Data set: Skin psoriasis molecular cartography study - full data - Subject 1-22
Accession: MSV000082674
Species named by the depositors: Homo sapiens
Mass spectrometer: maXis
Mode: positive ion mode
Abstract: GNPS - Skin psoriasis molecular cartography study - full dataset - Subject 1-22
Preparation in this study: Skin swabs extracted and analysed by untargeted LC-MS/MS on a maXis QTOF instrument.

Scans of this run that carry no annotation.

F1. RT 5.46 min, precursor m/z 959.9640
959.9622:100.00 268.0887:28.39 636.9161:27.08 408.9731:25.76 917.6693:25.32 233.0727:24.89 237.1144:24.02 856.8642:24.02 343.7273:23.58 957.9727:23.58

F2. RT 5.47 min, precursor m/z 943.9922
943.9931:100.00 634.3449:50.00 757.1404:40.58 354.9481:32.93 129.1011:32.35 369.2122:31.18 654.7747:30.59 627.8527:29.42 917.6994:29.42 824.2670:26.46

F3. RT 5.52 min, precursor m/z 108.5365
98.5115:100.00 89.5043:36.84 96.0112:25.90 98.5542:4.45

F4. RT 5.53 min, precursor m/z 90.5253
90.5228:100.00 79.7375:33.33

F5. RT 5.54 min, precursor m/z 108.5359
98.5130:100.00 106.0346:55.37 99.0126:16.93

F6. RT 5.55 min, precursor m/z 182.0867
159.9655:100.00 165.0933:40.60 123.0876:39.09 97.9729:34.59 125.0384:24.06

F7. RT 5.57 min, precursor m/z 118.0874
118.0876:100.00 100.0225:21.79 93.6398:19.23

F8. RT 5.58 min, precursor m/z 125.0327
125.0351:100.00 87.9930:77.11

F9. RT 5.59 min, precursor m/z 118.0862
118.0858:100.00 114.9153:26.81

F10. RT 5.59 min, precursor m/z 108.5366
87.0018:100.00 96.0116:52.98 89.0085:49.56 100.0181:36.74 86.0181:11.96

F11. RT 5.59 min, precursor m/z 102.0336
97.0293:100.00 88.0218:86.57 79.0182:53.71 84.9576:51.51

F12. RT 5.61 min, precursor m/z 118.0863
118.0856:100.00 118.0564:12.05 118.5645:5.12

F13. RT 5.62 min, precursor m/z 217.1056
217.1068:100.00 105.0339:53.03 153.0898:50.44 181.9850:43.48 212.0197:42.60 193.0359:38.26 156.9884:31.30 138.1354:30.44 80.9474:26.10 194.9853:18.26

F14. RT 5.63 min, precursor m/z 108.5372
96.0101:100.00 87.0018:90.92 104.0339:81.84 104.0745:75.34 97.0287:58.45 90.9432:55.86

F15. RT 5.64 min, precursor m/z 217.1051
217.1028:100.00 151.9384:51.37 82.9413:28.44 201.1204:11.93

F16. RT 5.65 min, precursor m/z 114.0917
114.0913:100.00 98.0477:3.08

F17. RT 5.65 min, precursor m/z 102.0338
97.0267:100.00 88.0240:75.15 79.0158:42.94 100.0360:33.89 91.0323:32.20 84.9594:21.47 99.9048:14.12

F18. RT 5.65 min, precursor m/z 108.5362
98.5118:100.00 97.5150:28.52 107.0195:25.12 88.9447:19.58 91.1481:12.77

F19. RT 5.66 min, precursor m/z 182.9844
159.9721:100.00 156.1650:29.61 156.1352:29.05 165.1087:27.93 141.9583:25.71 166.0629:25.15 113.9689:22.35 97.9690:21.79 121.1019:18.43

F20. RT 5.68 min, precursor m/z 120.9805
84.9589:100.00 97.0268:98.68 88.0247:89.45 102.9744:88.13 82.0223:81.59 79.0149:80.27 106.0510:72.36 100.0340:63.13

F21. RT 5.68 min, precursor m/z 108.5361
98.5123:100.00 96.0093:43.85 87.0000:38.21 88.5122:33.15 99.5098:27.54 106.5183:14.61

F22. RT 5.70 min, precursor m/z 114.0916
114.0925:100.00 105.0503:10.45

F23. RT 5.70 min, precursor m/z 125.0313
99.0206:100.00 125.0318:71.91

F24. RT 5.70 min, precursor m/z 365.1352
365.1356:100.00 363.2623:50.00 174.8846:43.95 251.1213:37.89 306.9250:35.60 268.0920:32.57 339.9674:31.81 90.9736:29.54 338.2359:29.54 220.9078:28.03

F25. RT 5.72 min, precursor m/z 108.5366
86.0053:100.00 87.0036:92.38 90.9489:77.20 90.9754:46.83 98.1245:20.25

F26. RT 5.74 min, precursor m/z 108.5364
107.0215:100.00 85.8854:86.43 97.0287:81.35 100.0757:69.48 98.9592:42.38

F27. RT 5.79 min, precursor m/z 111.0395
97.0288:100.00 88.0228:57.47 79.0131:53.56 96.0190:49.61 100.0142:48.83 100.0281:47.24 87.0029:46.46 99.0144:43.31 99.0879:27.56 102.0363:18.12

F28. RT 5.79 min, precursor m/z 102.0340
97.0275:100.00 88.0229:80.47 79.0169:35.74 91.1178:21.79 97.9218:13.40 88.0471:10.61

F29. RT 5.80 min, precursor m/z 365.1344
365.1341:100.00 138.1285:43.24 187.0591:43.24 363.2112:42.58 174.1231:40.65 348.2796:39.36 231.2343:38.06 349.2635:32.91 339.2312:32.25 296.0046:30.32

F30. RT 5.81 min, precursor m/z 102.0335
88.0225:100.00 97.0286:70.12 79.0177:38.21 100.0342:24.26 94.0423:22.25 89.0236:18.93 84.9595:15.94 88.1199:10.96 89.0854:4.32
